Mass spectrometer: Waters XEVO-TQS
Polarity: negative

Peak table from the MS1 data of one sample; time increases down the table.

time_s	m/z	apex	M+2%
561	235.179	8.5e6	-
561	305.229	8.4e6	-
561	147.194	8.0e6	-
561	147.258	6.4e6	-
561	278.657	5.9e6	-
561	332.442	5.8e6	-
561	232.169	5.4e6	-
561	137.204	5.1e6	-
561	276.864	4.7e6	-
561	322.774	4.7e6	-
561	324.502	4.4e6	-
561	324.438	4.4e6	-
561	134.258	4.3e6	-
561	279.105	4.1e6	-
561	235.243	3.6e6	-
563	146.425	9.4e6	-
563	190.931	8.1e6	-
563	190.867	7.6e6	-
563	190.675	7.4e6	-
563	190.739	7.3e6	-
563	190.995	7.1e6	-
563	191.059	6.8e6	-
563	190.611	6.7e6	-
563	190.483	5.8e6	-
563	190.547	5.7e6	-
563	161.730	5.1e6	-
563	161.922	4.9e6	-
563	259.383	4.9e6	-
563	161.986	4.7e6	-
563	259.767	4.5e6	-
563	259.959	4.4e6	-
563	161.538	4.1e6	-
563	162.114	3.8e6	-
563	161.410	2.8e6	-
565	161.858	6.4e6	-
565	259.895	5.8e6	-
565	161.794	5.1e6	-
565	330.649	5.1e6	-
565	332.378	5.0e6	-
565	259.447	4.6e6	-
565	162.178	4.2e6	-
565	161.474	3.9e6	-
565	162.050	3.5e6	-
565	260.023	3.4e6	-
567	330.777	5.9e6	-
567	330.841	4.9e6	-
569	62.019	7.0e6	-
569	62.147	5.9e6	-
571	62.083	5.1e6	-
571	62.275	2.9e6	-
571	205.979	2.8e6	-
571	205.531	2.0e6	-
571	325.527	1.6e6	-
571	205.595	1.5e6	-
573	124.075	1.4e6	-
575	125.676	2.4e6	-
575	296.777	2.0e6	-
575	123.819	1.7e6	-
577	60.930	1.5e6	-
579	297.034	1.3e6	-
583	190.611	7.9e5	-
585	96.922	1.0e6	-
585	190.739	8.2e5	-
585	79.183	8.0e5	-
